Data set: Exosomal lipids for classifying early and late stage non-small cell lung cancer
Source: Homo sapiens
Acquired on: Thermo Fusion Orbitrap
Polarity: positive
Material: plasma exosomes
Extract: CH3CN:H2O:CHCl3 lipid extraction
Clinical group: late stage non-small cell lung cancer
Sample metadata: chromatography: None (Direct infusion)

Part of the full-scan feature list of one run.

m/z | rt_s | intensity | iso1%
190.065 | 191 | 8.4e2 | -
216.076 | 191 | 4.8e2 | -
190.078 | 191 | 2.5e2 | -
959.117 | 197 | 7.6e2 | -
345.283 | 197 | 6.8e2 | -
1585.506 | 197 | 6.4e2 | -
598.314 | 214 | 2.0e5 | -
384.217 | 214 | 1.8e5 | -
444.405 | 214 | 1.8e5 | -
397.187 | 214 | 1.6e5 | -
485.205 | 214 | 1.6e5 | -
604.421 | 214 | 1.3e5 | -
393.202 | 214 | 1.2e5 | -
487.202 | 214 | 9.1e4 | -
388.254 | 220 | 2.1e6 | 16
432.280 | 220 | 2.0e6 | 18
344.228 | 220 | 1.8e6 | 14
476.307 | 220 | 1.5e6 | 18
590.426 | 220 | 9.8e5 | 31
634.453 | 220 | 9.2e5 | 35
520.333 | 220 | 9.0e5 | 21
546.400 | 220 | 8.9e5 | 27
678.479 | 220 | 7.7e5 | 37
327.201 | 220 | 7.0e5 | 12
502.374 | 220 | 6.4e5 | 29
722.505 | 220 | 6.1e5 | 37
564.359 | 220 | 4.8e5 | 25
353.136 | 220 | 4.8e5 | 18
284.295 | 220 | 4.7e5 | -
902.817 | 220 | 4.6e5 | -
371.147 | 220 | 4.3e5 | 23
458.348 | 220 | 4.2e5 | 23
283.175 | 220 | 4.0e5 | -
371.228 | 220 | 3.8e5 | -
419.316 | 220 | 3.8e5 | 27
766.531 | 220 | 3.5e5 | 42
427.378 | 220 | 1.9e5 | -
256.263 | 220 | 1.7e5 | -
604.354 | 220 | 1.7e5 | -
441.298 | 220 | 1.7e5 | -
810.557 | 220 | 1.6e5 | 52
414.321 | 220 | 1.5e5 | -
399.251 | 220 | 1.5e5 | -
609.376 | 220 | 1.4e5 | 44
415.254 | 220 | 1.3e5 | -
449.360 | 220 | 1.3e5 | -
632.452 | 220 | 1.3e5 | -
413.266 | 220 | 1.1e5 | -
390.202 | 220 | 1.1e5 | -
652.500 | 220 | 1.0e5 | -
457.220 | 220 | 9.9e4 | -
389.113 | 220 | 9.2e4 | -
469.329 | 220 | 8.6e4 | -
366.191 | 220 | 8.2e4 | -
854.584 | 220 | 7.8e4 | -
436.309 | 220 | 7.7e4 | -
528.499 | 220 | 7.4e4 | -
637.408 | 220 | 7.3e4 | -
392.288 | 220 | 7.0e4 | -
414.296 | 220 | 6.8e4 | -
474.291 | 220 | 6.7e4 | -
560.416 | 220 | 6.5e4 | -
732.375 | 220 | 6.4e4 | -
396.142 | 220 | 6.2e4 | -
458.322 | 220 | 6.0e4 | -
433.331 | 220 | 5.9e4 | -
399.178 | 220 | 5.8e4 | -
692.494 | 220 | 5.7e4 | -
540.095 | 220 | 5.6e4 | -
652.412 | 220 | 5.5e4 | -
556.442 | 220 | 5.2e4 | -
480.335 | 220 | 4.7e4 | -
897.774 | 220 | 4.7e4 | -
448.350 | 220 | 4.5e4 | -
832.241 | 220 | 3.5e4 | -
647.459 | 225 | 1.4e6 | 41
548.504 | 225 | 5.8e5 | 36
874.786 | 225 | 5.5e5 | -
808.585 | 225 | 3.0e5 | -
850.786 | 225 | 2.1e5 | -
173.449 | 225 | 1.4e5 | -
554.463 | 225 | 6.1e4 | -
1213.874 | 225 | 3.6e4 | -
388.128 | 230 | 5.3e4 | -
746.606 | 230 | 4.2e4 | -
226.951 | 236 | 4.0e5 | -
556.860 | 236 | 1.4e5 | -
420.885 | 236 | 1.2e5 | -
692.835 | 236 | 9.2e4 | -
216.923 | 236 | 7.6e4 | -
760.822 | 236 | 5.8e4 | -
540.889 | 236 | 5.6e4 | -
1214.111 | 236 | 5.5e4 | -
409.312 | 236 | 4.7e4 | -
759.637 | 236 | 3.8e4 | -
831.805 | 236 | 3.1e4 | -
553.459 | 241 | 1.3e5 | -
488.872 | 241 | 1.2e5 | -
504.858 | 241 | 6.2e4 | -
1214.088 | 241 | 4.3e4 | -
